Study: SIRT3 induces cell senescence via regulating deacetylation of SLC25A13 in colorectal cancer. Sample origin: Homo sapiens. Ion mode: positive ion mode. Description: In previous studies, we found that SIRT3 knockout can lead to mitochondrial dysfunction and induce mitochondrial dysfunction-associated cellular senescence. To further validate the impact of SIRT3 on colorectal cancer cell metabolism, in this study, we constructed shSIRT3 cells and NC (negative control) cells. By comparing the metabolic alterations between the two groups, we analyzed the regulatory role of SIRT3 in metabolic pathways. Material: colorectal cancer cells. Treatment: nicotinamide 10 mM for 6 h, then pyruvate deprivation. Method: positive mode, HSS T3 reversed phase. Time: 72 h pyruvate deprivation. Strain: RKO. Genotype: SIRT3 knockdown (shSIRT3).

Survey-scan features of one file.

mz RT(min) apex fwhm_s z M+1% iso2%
90.5260 8.33 9.3e5 110 - - -
76.0397 8.33 8.0e5 39 - - -
275.0471 8.33 7.5e5 4 - - -
346.1956 8.33 7.5e5 5 - - -
111.0439 8.33 5.0e5 72 - - -
236.1270 8.33 4.6e5 4 - - -
88.0395 8.33 4.6e5 20 - - -
110.5216 8.33 4.1e5 11 - - -
389.1232 8.34 1.4e6 4 2 38 -
233.0580 8.34 1.1e6 6 - - -
332.8700 8.34 8.9e5 4 3 56 -
338.6853 8.34 6.4e5 4 - - -
272.1844 8.34 6.1e5 3 - - -
691.3235 8.34 5.5e5 4 2 66 -
385.2424 8.34 5.4e5 4 - - -
378.1649 8.34 3.4e5 5 - - -
245.1849 8.36 2.1e6 10 - - -
130.1586 8.36 1.1e6 4 - - -
206.0473 8.36 9.2e5 5 - - -
464.1678 8.36 4.3e5 6 - - -
143.1061 8.36 3.4e5 10 - - -
278.1009 8.37 8.4e5 4 - - -
388.2522 8.37 7.6e5 4 - - -
142.0493 8.37 6.4e5 6 - - -
261.1257 8.39 3.4e6 4 1 10 -
301.1178 8.39 2.5e6 4 1 15 -
194.0474 8.39 1.7e6 4 - - -
262.1096 8.39 6.3e5 4 - - -
224.0907 8.39 5.6e5 4 - - -
229.0631 8.39 5.5e5 4 - - -
136.0751 8.39 5.4e5 23 - - -
287.0682 8.39 5.3e5 6 - - -
102.0372 8.39 4.7e5 4 - - -
374.2267 8.39 4.5e5 6 - - -
216.0291 8.39 3.5e5 4 - - -
457.1097 8.41 4.3e6 5 1 18 -
130.9659 8.41 7.5e5 77 - - -
406.1623 8.41 7.0e5 5 - - -
416.1309 8.41 6.7e5 5 - - -
399.1258 8.41 4.9e5 4 - - -
249.1561 8.41 4.5e5 4 - - -
111.9842 8.41 3.4e5 112 - - -
156.1012 8.41 3.1e5 16 - - -
276.1065 8.41 3.1e5 7 - - -
149.0261 8.42 2.6e6 5 - - -
211.1431 8.42 9.1e5 5 - - -
253.1251 8.42 8.2e5 4 - - -
307.1307 8.42 7.1e5 6 - - -
219.1118 8.42 6.0e5 4 - - -
167.0365 8.42 5.9e5 4 - - -
333.1639 8.42 5.1e5 5 - - -
432.2782 8.42 5.0e5 4 - - -
244.0804 8.44 3.2e6 5 - - -
404.1102 8.44 1.9e6 5 - - -
160.0961 8.44 1.6e6 5 - - -
226.0699 8.44 1.5e6 4 - - -
357.2127 8.44 9.8e5 5 - - -
318.1433 8.44 9.6e5 6 - - -
180.0647 8.44 6.7e5 8 - - -
460.2518 8.44 6.2e5 5 1 31 -
308.0515 8.44 3.4e5 4 - - -
714.3881 8.45 5.5e5 12 - - -
198.0752 8.45 4.4e5 9 - - -
386.1557 8.45 3.8e5 6 - - -
659.8215 8.47 1.4e6 8 - - -
714.4721 8.47 9.3e5 10 3 143 -
216.0857 8.47 8.5e5 7 - - -
190.1218 8.47 7.8e5 4 - - -
779.9702 8.47 3.9e5 13 - - -
365.7268 8.47 3.9e5 5 - - -
714.5549 8.49 2.0e6 5 - - -
150.0577 8.49 2.0e6 4 - - -
779.6055 8.49 1.9e6 7 - - -
230.0446 8.49 1.8e6 6 - - -
714.7220 8.49 1.7e6 9 - - -
779.5143 8.49 1.6e6 9 - - -
779.6966 8.49 1.6e6 7 - - -
279.1690 8.49 1.6e6 8 1 16 -
659.8983 8.49 1.3e6 8 - - -
857.4651 8.49 1.3e6 6 - - -
714.8891 8.49 1.3e6 6 - - -
651.0496 8.49 1.2e6 4 - - -
659.9755 8.49 1.2e6 5 - - -
659.7439 8.49 1.1e6 9 - - -
769.2375 8.49 1.1e6 8 - - -
769.0554 8.49 1.0e6 5 - - -
857.5656 8.49 9.4e5 6 - - -
769.1474 8.49 9.3e5 8 - - -
167.0808 8.49 8.8e5 5 - - -
174.0576 8.49 8.7e5 4 - - -
857.2654 8.49 8.5e5 15 - - -
133.0313 8.49 8.3e5 4 - - -
104.0528 8.49 8.2e5 4 - - -
779.8791 8.49 7.8e5 9 - - -
857.3645 8.49 7.8e5 13 - - -
428.2022 8.49 7.7e5 5 - - -
190.0524 8.49 7.0e5 5 - - -
650.9717 8.49 7.0e5 6 - - -
779.3324 8.49 7.0e5 13 - - -
650.8952 8.49 6.7e5 4 - - -
952.4048 8.49 6.4e5 6 - - -
952.5175 8.49 6.3e5 10 - - -
779.2408 8.49 6.3e5 8 - - -
145.0682 8.49 6.0e5 6 - - -
479.1783 8.49 5.6e5 4 - - -
845.9621 8.49 5.4e5 6 - - -
952.8497 8.49 5.4e5 14 - - -
715.0568 8.49 5.4e5 15 - - -
341.1149 8.49 5.2e5 7 - - -
846.1612 8.49 4.7e5 6 - - -
360.2108 8.49 4.4e5 10 - - -
705.4690 8.49 3.9e5 12 - - -
660.0523 8.49 3.9e5 16 - - -
704.8844 8.49 3.5e5 8 - - -
166.0526 8.49 3.3e5 8 - - -
780.0607 8.49 3.2e5 8 - - -
235.1793 8.50 5.4e6 4 1 16 -
714.6386 8.50 1.6e6 12 - - -
420.7245 8.50 1.3e6 5 - - -
779.4230 8.50 1.2e6 9 - - -
705.2192 8.50 1.2e6 8 - - -
779.7877 8.50 1.1e6 6 - - -
705.1353 8.50 1.1e6 8 - - -
659.6670 8.50 1.0e6 9 - - -
159.0645 8.50 1.0e6 5 - - -
714.9726 8.50 9.5e5 8 - - -
241.1082 8.50 8.9e5 4 - - -
705.0518 8.50 8.5e5 9 3 64 -
769.3291 8.50 7.4e5 9 - - -
659.5898 8.50 6.9e5 12 - - -
857.1653 8.50 6.6e5 9 2 114 -
651.1255 8.50 6.6e5 15 - - -
651.2029 8.50 6.1e5 12 - - -
650.8164 8.50 6.0e5 6 - - -
952.2930 8.50 5.5e5 11 3 98 -
769.4202 8.50 5.4e5 8 - - -
846.0609 8.50 4.5e5 11 - - -
952.7388 8.50 4.4e5 15 - - -
117.0366 8.50 4.2e5 6 - - -
781.0598 8.50 4.1e5 4 - - -
857.7653 8.50 4.1e5 11 - - -
206.1166 8.50 3.6e5 8 - - -
768.9642 8.50 3.6e5 20 - - -
141.0904 8.50 3.5e5 21 - - -
190.0887 8.52 1.8e6 6 - - -
154.1219 8.52 6.7e5 4 - - -
134.9928 8.52 4.5e5 4 - - -
769.5116 8.52 4.4e5 14 - - -
320.6985 8.52 4.3e5 12 - - -
195.0868 8.52 3.9e5 4 - - -
769.6026 8.52 3.9e5 8 - - -
651.2803 8.52 3.4e5 14 - - -
705.5532 8.52 3.2e5 12 - - -
114.0911 8.53 4.7e6 7 1 6 -
704.9682 8.53 6.9e5 9 3 117 -
110.5216 8.53 4.3e5 11 - - -
375.1278 8.53 4.2e5 5 - - -
376.1152 8.53 4.0e5 4 - - -
292.9458 8.53 3.9e5 4 - - -
780.8764 8.53 3.8e5 10 - - -
129.1018 8.53 3.2e5 5 - - -
214.1063 8.55 5.3e6 5 1 11 -
140.0700 8.55 1.1e6 10 - - -
168.1011 8.55 9.9e5 5 - - -
172.0960 8.55 7.6e5 6 - - -
217.1060 8.55 5.5e5 5 - - -
186.1116 8.55 5.3e5 7 - - -
474.2308 8.55 3.9e5 4 - - -
257.0982 8.55 3.3e5 4 - - -
212.0907 8.57 1.5e6 4 - - -
306.1465 8.57 8.3e5 7 - - -
160.0419 8.57 6.0e5 5 - - -
200.0907 8.57 3.9e5 5 - - -
451.2163 8.58 4.4e5 4 - - -
650.7403 8.58 3.3e5 5 - - -
323.1043 8.60 1.0e6 5 - - -
247.0735 8.60 7.3e5 5 - - -
305.0785 8.60 3.1e5 4 - - -
112.0755 8.62 1.4e6 5 - - -
291.1323 8.62 1.1e6 6 1 18 -
110.5215 8.62 4.8e5 7 - - -
321.1463 8.62 3.6e5 4 - - -
238.0706 8.63 2.4e6 5 1 15 9
246.0783 8.63 1.0e6 4 - - -
262.0730 8.63 6.4e5 4 - - -
414.2464 8.63 4.7e5 5 - - -
991.1805 8.63 4.5e5 12 - - -
200.0731 8.63 4.1e5 4 - - -
276.1250 8.65 4.5e6 4 1 11 -
162.0034 8.65 5.1e5 4 - - -
517.1938 8.65 4.3e5 5 - - -
139.0172 8.65 3.9e5 112 - - -
381.0986 8.66 2.6e6 6 2 31 -
252.1217 8.66 1.2e6 5 - - -
502.1829 8.66 7.8e5 4 - - -
464.2038 8.66 3.3e5 10 - - -
991.4307 8.66 3.2e5 7 - - -
99.5312 8.68 8.8e5 96 - - -
243.1327 8.68 6.0e5 5 - - -
340.1308 8.68 3.1e5 4 - - -
